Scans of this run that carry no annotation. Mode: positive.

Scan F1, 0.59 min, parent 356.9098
90.9767; 999
220.9347; 904
224.9878; 17
287.8859; 30
288.9223; 445
317.7760; 16
320.8587; 33
338.8740; 19

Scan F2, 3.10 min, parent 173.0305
80.9930; 14
90.9033; 36
97.0077; 12
99.0033; 88
104.0086; 31
122.0193; 527
131.9298; 58
132.0037; 234
145.0354; 12
149.9406; 99
149.9788; 16
150.0143; 999
173.0296; 19

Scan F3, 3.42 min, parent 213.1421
82.9452; 12
84.9600; 29
95.0160; 7
102.9704; 10
109.0648; 13
113.0165; 13
125.9862; 9
129.0479; 166
131.0273; 46
143.9969; 9
145.0429; 278
147.0221; 16
179.1001; 45
195.0944; 6
195.1313; 172
197.1106; 78
213.1419; 999

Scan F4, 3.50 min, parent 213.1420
82.9451; 8
84.9597; 16
95.0159; 9
107.0852; 6
113.0167; 12
125.9862; 6
129.0480; 177
131.0271; 41
145.0429; 260
147.0219; 15
179.0999; 54
195.0949; 11
195.1313; 181
197.1107; 90
213.1419; 999

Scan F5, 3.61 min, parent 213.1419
82.9452; 5
84.9599; 16
113.0167; 14
125.9863; 5
129.0480; 198
131.0273; 52
143.9965; 5
145.0429; 273
147.0222; 22
179.1000; 61
195.0947; 7
195.1313; 180
197.1106; 90
213.1420; 999

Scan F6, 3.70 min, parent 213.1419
82.9450; 12
83.0218; 5
84.9599; 26
111.0374; 8
113.0167; 10
125.9863; 7
129.0480; 172
131.0273; 49
143.9967; 9
145.0429; 261
147.0222; 20
179.1000; 51
195.0959; 6
195.1314; 179
197.1104; 84
213.1420; 999

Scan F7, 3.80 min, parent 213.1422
82.9452; 14
84.9598; 27
88.0758; 7
95.0161; 8
113.0165; 14
125.9865; 5
129.0479; 167
131.0270; 53
143.9961; 8
145.0429; 262
147.0220; 17
179.0999; 58
195.1312; 183
197.1107; 80
213.1419; 999

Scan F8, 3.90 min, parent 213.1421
82.9451; 8
84.9599; 21
95.0160; 5
113.0163; 14
125.9864; 6
129.0480; 191
131.0273; 47
143.9967; 7
145.0429; 248
147.0219; 19
179.1000; 52
195.0947; 6
195.1313; 180
197.1107; 92
213.1420; 999

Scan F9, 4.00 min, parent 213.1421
77.0055; 6
82.9450; 8
84.9598; 17
88.0756; 5
95.0159; 8
113.0164; 9
129.0479; 170
131.0273; 46
143.9969; 9
145.0429; 286
147.0220; 18
179.1001; 55
195.0947; 10
195.1313; 176
197.1105; 83
213.1419; 999

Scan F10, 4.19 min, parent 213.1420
82.9450; 17
84.9599; 30
88.0757; 7
111.0372; 6
113.0164; 16
125.0973; 7
129.0479; 168
131.0273; 39
132.9216; 6
137.0960; 6
143.9971; 10
145.0428; 277
147.0223; 23
176.8260; 6
179.0998; 62
195.1312; 155
197.1105; 92
213.1418; 999

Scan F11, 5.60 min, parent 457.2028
107.0944; 42
121.0624; 310
123.0418; 741
137.0572; 999
164.0812; 140
165.0522; 125
179.0686; 107
185.9066; 44
193.0826; 80
195.0993; 56
197.0785; 203
253.1051; 86
267.1204; 47
382.4568; 44
454.1358; 61

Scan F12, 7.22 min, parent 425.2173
123.0418; 168
137.0577; 44
145.9980; 27
177.0890; 52
179.0683; 74
181.0837; 86
193.0838; 43
195.1000; 47
223.0950; 37
237.1095; 133
284.7010; 28
295.1508; 72
351.1784; 43
357.1504; 31
382.4049; 779
383.4082; 183
384.4114; 999
425.2130; 226

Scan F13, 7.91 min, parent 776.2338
91.0575; 556
149.0449; 118
167.0555; 280
223.0636; 345
225.0429; 285
227.0219; 80
239.0954; 67
268.9791; 71
281.0522; 102
285.0098; 752
297.0826; 79
299.0617; 877
355.0701; 999
359.0289; 648
371.1025; 225
373.0811; 82
415.0384; 62
429.0889; 247

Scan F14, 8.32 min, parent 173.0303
80.9929; 18
90.9033; 54
97.0078; 12
99.0033; 87
104.0085; 33
113.9638; 12
122.0193; 528
131.9297; 79
132.0036; 239
145.0356; 11
148.9771; 12
149.9406; 129
149.9609; 11
150.0143; 999
173.0300; 29

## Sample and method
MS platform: Q Exactive
Run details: run type: blank
Title: DOM - Patagonia Fjord
Keywords: DOM, non-targted metabolomics, Sea water, Patagonia
